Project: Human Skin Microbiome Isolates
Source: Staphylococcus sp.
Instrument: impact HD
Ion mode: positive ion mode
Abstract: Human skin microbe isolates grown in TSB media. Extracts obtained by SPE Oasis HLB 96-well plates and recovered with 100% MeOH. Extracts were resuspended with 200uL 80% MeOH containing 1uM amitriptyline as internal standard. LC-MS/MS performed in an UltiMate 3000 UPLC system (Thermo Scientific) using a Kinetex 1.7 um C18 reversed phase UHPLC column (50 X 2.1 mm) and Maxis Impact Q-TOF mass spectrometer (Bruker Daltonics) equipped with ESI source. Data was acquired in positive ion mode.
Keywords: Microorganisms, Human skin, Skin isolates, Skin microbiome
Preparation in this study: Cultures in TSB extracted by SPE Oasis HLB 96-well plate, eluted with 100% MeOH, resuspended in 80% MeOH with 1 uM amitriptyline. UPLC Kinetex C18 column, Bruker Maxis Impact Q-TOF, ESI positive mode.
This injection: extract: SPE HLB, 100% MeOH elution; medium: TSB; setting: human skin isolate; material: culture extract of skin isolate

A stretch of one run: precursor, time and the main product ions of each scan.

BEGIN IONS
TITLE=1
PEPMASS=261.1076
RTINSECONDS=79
70.026 156
91.019 128
98.943 62
107.017 999
108.019 84
111.996 33
113.040 167
119.018 128
120.052 122
129.074 43
130.036 32
130.973 151
136.048 635
137.052 34
147.016 70
148.986 106
153.038 47
154.048 305
155.056 242
175.063 73
188.085 105
197.106 34
233.110 56
261.108 103
END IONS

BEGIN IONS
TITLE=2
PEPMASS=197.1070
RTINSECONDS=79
70.026 377
72.042 83
72.900 45
98.026 345
98.942 97
98.991 36
100.042 140
103.021 45
107.016 90
109.058 38
124.082 369
125.043 63
126.050 59
130.972 71
132.932 126
136.989 34
141.111 80
142.927 45
150.943 48
152.081 84
153.040 125
154.047 999
155.051 36
165.009 36
166.998 38
169.109 239
179.096 45
180.075 48
195.090 32
197.108 334
END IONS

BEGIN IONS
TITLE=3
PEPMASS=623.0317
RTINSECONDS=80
269.921 42
287.934 45
289.930 71
331.943 112
351.950 94
353.947 47
393.962 208
413.969 144
415.965 156
455.982 181
457.977 63
475.988 223
477.984 363
540.003 999
541.004 93
558.014 330
623.031 906
END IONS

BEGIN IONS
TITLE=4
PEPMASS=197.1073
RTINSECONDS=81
70.026 396
70.920 62
72.044 96
90.911 60
91.019 68
98.026 273
98.941 98
100.042 159
102.932 39
103.020 44
106.975 83
107.017 87
111.994 42
116.956 55
119.018 37
124.082 521
124.989 154
125.086 67
126.047 91
132.930 140
136.990 87
137.048 84
141.111 204
146.028 55
150.943 106
152.083 53
153.041 174
154.048 999
155.056 91
169.109 248
180.080 68
197.107 424
END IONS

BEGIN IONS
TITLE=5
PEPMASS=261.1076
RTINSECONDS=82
70.027 153
91.020 127
92.986 38
98.027 35
98.943 67
107.017 999
108.021 60
113.039 137
116.954 32
119.019 61
120.050 151
125.041 38
130.036 54
130.973 138
136.048 621
147.018 48
148.985 92
153.039 48
154.047 316
155.055 192
164.046 32
166.998 35
188.083 71
197.107 46
203.062 32
261.109 91
END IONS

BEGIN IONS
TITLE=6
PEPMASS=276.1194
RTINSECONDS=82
84.009 131
91.018 31
103.020 50
120.050 999
121.055 43
186.068 97
231.095 184
END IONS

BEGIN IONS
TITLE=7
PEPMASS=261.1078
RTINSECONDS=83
70.026 165
84.007 39
84.045 36
91.019 134
98.026 125
98.942 115
103.021 32
107.017 999
108.021 52
113.040 159
116.955 54
119.018 167
120.050 119
127.056 31
129.073 63
130.973 101
136.048 666
137.053 35
147.018 45
148.986 69
153.041 51
154.048 342
155.056 219
164.046 36
166.997 39
175.063 33
188.084 90
197.107 35
261.107 89
END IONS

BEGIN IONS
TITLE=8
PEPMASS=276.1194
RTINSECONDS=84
84.007 146
91.022 41
103.021 38
110.041 42
120.050 999
121.054 114
186.068 101
191.062 40
218.089 37
231.094 180
233.117 35
END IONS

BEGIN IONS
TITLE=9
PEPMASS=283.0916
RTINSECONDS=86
86.061 55
98.943 161
110.038 65
112.961 50
121.002 39
127.020 92
130.972 999
131.976 41
134.970 39
136.048 47
148.986 695
150.069 102
164.958 85
166.998 193
191.000 536
209.014 296
END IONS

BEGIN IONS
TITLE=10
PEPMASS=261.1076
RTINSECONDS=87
70.026 102
91.019 124
98.026 144
98.942 44
107.017 999
108.021 60
113.040 173
119.019 123
120.050 39
130.973 43
136.048 839
137.050 43
147.017 67
153.040 69
154.048 417
155.056 274
164.046 30
188.085 113
233.112 46
261.108 76
END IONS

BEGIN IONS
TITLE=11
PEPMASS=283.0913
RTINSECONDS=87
71.916 38
86.061 81
98.942 175
100.958 63
112.959 175
130.973 999
131.977 45
148.986 659
150.067 58
154.043 42
164.962 93
166.998 254
191.000 313
209.014 107
END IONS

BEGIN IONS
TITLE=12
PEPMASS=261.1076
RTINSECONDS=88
70.026 137
91.019 113
98.026 164
98.942 54
107.017 978
108.020 67
113.039 173
119.019 200
120.050 36
136.047 999
137.050 58
147.018 72
153.039 57
154.048 446
155.055 249
188.084 67
233.110 41
261.107 103
END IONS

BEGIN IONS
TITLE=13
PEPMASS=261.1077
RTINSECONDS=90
70.026 140
91.019 86
98.027 106
107.017 999
108.021 58
113.040 187
119.019 126
122.029 35
130.973 38
136.047 694
137.050 35
147.018 73
153.040 61
154.048 408
155.055 218
188.084 66
233.111 31
261.107 89
END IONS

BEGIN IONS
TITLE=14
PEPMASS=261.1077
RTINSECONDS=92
70.026 114
91.020 92
98.026 148
98.942 38
107.017 999
108.021 48
113.040 172
119.019 148
130.973 48
136.047 819
137.050 39
147.017 72
148.985 32
153.040 44
154.048 452
155.055 234
188.085 91
233.110 32
261.108 86
END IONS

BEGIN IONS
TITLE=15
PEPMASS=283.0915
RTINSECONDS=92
98.941 96
110.040 57
112.958 126
130.973 999
148.985 563
164.960 52
166.998 290
191.000 394
209.012 143
END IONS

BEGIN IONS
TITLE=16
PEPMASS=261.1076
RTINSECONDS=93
70.027 118
91.019 92
98.026 99
98.942 30
107.017 999
108.020 63
113.040 150
119.019 152
136.047 703
137.048 46
147.017 70
148.986 33
153.041 41
154.048 360
155.055 205
188.085 100
233.111 44
261.108 92
END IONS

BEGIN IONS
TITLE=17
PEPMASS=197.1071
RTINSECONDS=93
70.026 458
72.043 130
98.027 153
98.941 71
100.042 116
107.016 93
111.995 88
124.083 498
126.047 60
132.930 55
137.043 54
141.112 95
150.942 54
152.080 43
153.039 190
154.048 999
155.052 59
169.109 300
180.079 106
195.090 31
197.107 456
END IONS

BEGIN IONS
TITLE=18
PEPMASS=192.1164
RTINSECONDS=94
79.017 126
91.019 30
98.941 100
103.021 224
105.037 999
106.040 100
107.017 47
130.973 48
148.987 37
END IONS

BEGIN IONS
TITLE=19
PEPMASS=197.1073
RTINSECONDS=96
70.026 406
72.042 141
98.026 190
98.942 46
100.042 79
106.977 33
107.018 32
111.995 42
124.082 439
126.050 46
137.043 56
141.111 123
153.040 236
154.048 999
155.052 46
169.109 287
180.077 44
197.107 365
END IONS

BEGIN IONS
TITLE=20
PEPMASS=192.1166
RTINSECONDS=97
79.018 120
91.019 30
98.942 90
103.021 158
105.037 999
106.042 54
130.972 32
END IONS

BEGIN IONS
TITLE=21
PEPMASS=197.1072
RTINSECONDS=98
70.026 397
72.043 127
98.026 348
98.941 34
100.042 103
107.017 44
111.995 51
124.082 552
126.049 36
127.058 32
137.043 59
141.111 125
150.942 31
153.040 161
154.047 999
155.052 77
169.109 317
180.079 76
197.107 308
END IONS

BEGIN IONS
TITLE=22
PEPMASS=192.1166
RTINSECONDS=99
77.002 39
79.017 107
91.019 46
98.941 55
103.021 191
105.037 999
107.018 45
END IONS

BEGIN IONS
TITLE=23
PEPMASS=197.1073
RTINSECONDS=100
70.026 399
72.042 114
98.026 274
100.042 81
107.017 31
111.995 49
124.082 473
126.050 51
137.043 66
141.112 115
152.081 34
153.040 161
154.047 999
155.052 86
169.109 303
180.079 40
197.107 339
END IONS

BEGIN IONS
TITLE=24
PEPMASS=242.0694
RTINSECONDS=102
70.026 185
84.043 68
92.989 62
98.026 87
98.941 298
107.017 413
110.039 104
112.053 53
112.959 170
116.953 126
118.969 53
120.050 226
130.037 67
130.972 999
131.976 59
134.964 62
136.047 993
137.050 97
146.027 114
148.986 797
150.014 119
154.048 318
155.055 599
159.018 200
166.999 334
168.025 308
172.087 69
176.024 74
177.031 998
186.039 57
193.005 60
196.041 670
197.108 101
205.047 511
217.114 72
233.112 132
END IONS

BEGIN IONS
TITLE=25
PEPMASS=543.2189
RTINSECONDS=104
120.050 44
209.011 33
244.110 41
261.106 31
262.109 32
268.122 35
283.091 999
284.092 115
285.097 45
317.066 57
335.081 124
351.008 37
END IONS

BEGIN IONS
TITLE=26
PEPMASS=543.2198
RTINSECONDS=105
148.984 32
240.128 50
251.100 33
263.089 35
268.128 51
280.087 51
283.091 999
284.094 164
301.105 38
317.136 32
335.079 147
336.079 50
351.008 36
359.082 34
377.097 67
530.235 34
531.241 36
END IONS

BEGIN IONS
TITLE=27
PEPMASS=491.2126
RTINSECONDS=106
70.026 97
88.005 40
100.991 61
129.073 45
130.974 44
136.012 92
148.016 42
148.986 59
153.039 41
164.007 55
166.030 47
167.000 43
171.052 130
182.023 702
183.025 89
190.999 41
199.052 81
217.115 54
228.998 91
229.136 999
230.138 207
244.112 76
245.039 37
245.112 70
246.021 93
261.109 53
263.052 108
283.094 103
298.103 63
331.106 39
335.079 78
341.170 62
409.206 41
END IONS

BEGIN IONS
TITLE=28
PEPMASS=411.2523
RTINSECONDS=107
70.026 39
72.043 46
86.060 40
110.039 52
116.039 120
117.042 45
120.050 40
171.125 104
183.126 96
195.059 40
197.107 108
199.120 89
211.121 47
213.104 999
214.107 149
219.090 85
231.091 51
261.106 38
331.113 45
335.078 55
END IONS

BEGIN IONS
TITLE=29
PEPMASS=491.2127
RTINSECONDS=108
70.026 81
98.942 50
100.991 130
120.050 86
127.028 53
129.074 60
136.011 67
153.041 62
154.023 78
157.033 47
164.008 73
171.051 310
182.022 880
183.024 103
197.107 77
199.051 58
205.019 58
217.117 60
229.136 999
230.142 83
244.113 147
245.110 94
246.025 81
247.032 56
261.107 109
263.052 60
283.092 181
313.091 62
315.052 47
331.109 91
409.195 47
410.190 86
488.198 45
END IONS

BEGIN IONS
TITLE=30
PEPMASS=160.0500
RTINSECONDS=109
74.973 40
82.944 136
83.979 129
92.986 481
93.985 38
98.942 133
98.985 84
103.020 70
111.997 202
112.960 128
115.024 108
117.025 131
120.023 51
128.020 46
130.036 999
130.970 44
131.040 101
132.053 136
134.966 43
142.036 93
143.045 240
148.987 47
158.032 55
160.051 218
END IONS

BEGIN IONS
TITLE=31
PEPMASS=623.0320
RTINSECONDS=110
125.962 46
269.923 45
287.933 45
289.928 64
291.926 37
329.947 46
331.944 119
333.939 41
351.951 88
353.946 39
393.963 239
395.958 39
413.970 146
415.966 143
455.982 200
457.977 65
475.989 199
477.984 368
540.004 999
541.006 86
558.015 331
623.032 832
END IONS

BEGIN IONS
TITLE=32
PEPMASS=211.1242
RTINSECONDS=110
70.026 679
72.006 113
83.978 72
86.061 313
92.986 367
98.026 435
98.941 107
104.979 92
105.038 121
110.030 64
111.996 197
112.959 86
112.985 71
114.061 387
116.983 119
122.993 383
125.039 79
127.057 231
130.974 280
132.978 72
134.998 168
138.100 699
139.103 69
148.989 131
150.942 123
153.041 221
154.048 999
155.056 109
155.129 316
166.097 88
169.108 88
174.964 88
183.126 342
197.109 103
209.108 92
211.124 928
END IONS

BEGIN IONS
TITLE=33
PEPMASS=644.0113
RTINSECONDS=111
261.107 54
335.080 116
622.034 70
644.011 999
END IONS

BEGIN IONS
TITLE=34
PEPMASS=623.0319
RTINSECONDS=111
269.922 43
287.934 47
289.928 71
290.916 44
329.947 41
331.943 110
351.950 87
353.947 54
373.956 45
393.963 245
395.959 47
413.971 119
415.967 122
455.982 190
457.978 78
475.989 242
477.985 374
540.004 999
541.006 86
558.015 320
623.032 907
END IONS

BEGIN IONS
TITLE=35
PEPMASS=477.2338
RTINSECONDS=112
70.026 174
74.022 63
101.037 59
113.041 53
120.050 38
125.007 45
130.971 56
148.985 130
150.029 306
151.036 478
152.039 55
157.071 344
158.072 40
166.998 84
167.059 58
168.042 315
187.085 63
188.018 40
190.997 95
194.993 47
197.103 65
214.033 205
215.036 69
217.098 59
229.136 999
230.139 205
247.040 44
249.073 118
283.092 112
299.070 56
329.159 40
383.061 47
387.229 38
396.209 58
401.071 40
END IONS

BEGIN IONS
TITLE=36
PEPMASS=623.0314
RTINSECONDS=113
269.922 46
287.934 43
289.930 70
291.924 37
331.943 123
333.939 40
351.951 78
353.946 43
373.956 37
393.962 208
395.959 41
413.970 158
415.966 130
455.982 203
457.979 50
475.989 210
477.985 371
478.982 37
540.003 999
541.008 69
558.015 314
623.032 849
END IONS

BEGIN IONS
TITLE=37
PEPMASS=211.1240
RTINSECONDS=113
70.027 403
72.005 55
83.979 46
86.059 115
92.985 144
98.026 293
98.940 81
104.980 95
110.027 73
111.997 153
112.961 55
114.060 285
116.981 79
118.995 54
121.005 52
122.053 54
122.994 329
124.081 90
127.057 112
130.972 84
134.996 234
137.043 106
138.099 641
139.102 57
148.984 66
153.014 46
153.039 71
154.048 999
155.054 60
155.127 125
164.959 45
166.098 86
183.126 382
194.093 109
211.123 572
END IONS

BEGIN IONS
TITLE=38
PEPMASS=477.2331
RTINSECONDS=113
70.027 137
113.040 44
124.010 91
130.971 87
136.051 48
139.059 57
148.986 130
150.029 343
151.036 561
157.071 393
158.076 62
167.057 74
168.042 259
169.043 70
183.127 92
185.069 167
188.016 57
191.005 68
194.994 44
209.045 44
214.033 312
217.096 80
229.136 999
230.139 256
239.117 46
249.077 194
283.092 165
312.176 74
313.085 44
335.083 49
401.065 82
END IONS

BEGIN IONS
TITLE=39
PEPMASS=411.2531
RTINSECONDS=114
70.027 56
72.041 35
116.039 205
156.052 34
171.124 133
183.126 52
198.108 59
199.119 31
211.124 31
213.104 999
214.106 118
335.079 32
END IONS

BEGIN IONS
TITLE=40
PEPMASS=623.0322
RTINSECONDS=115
125.963 39
269.922 53
287.934 46
289.930 68
290.913 39
331.943 112
333.940 39
351.950 81
353.944 44
373.955 42
393.963 252
395.959 40
413.969 143
415.965 138
455.982 193
457.977 57
475.989 231
477.984 422
540.004 999
541.005 85
558.015 341
623.032 833
END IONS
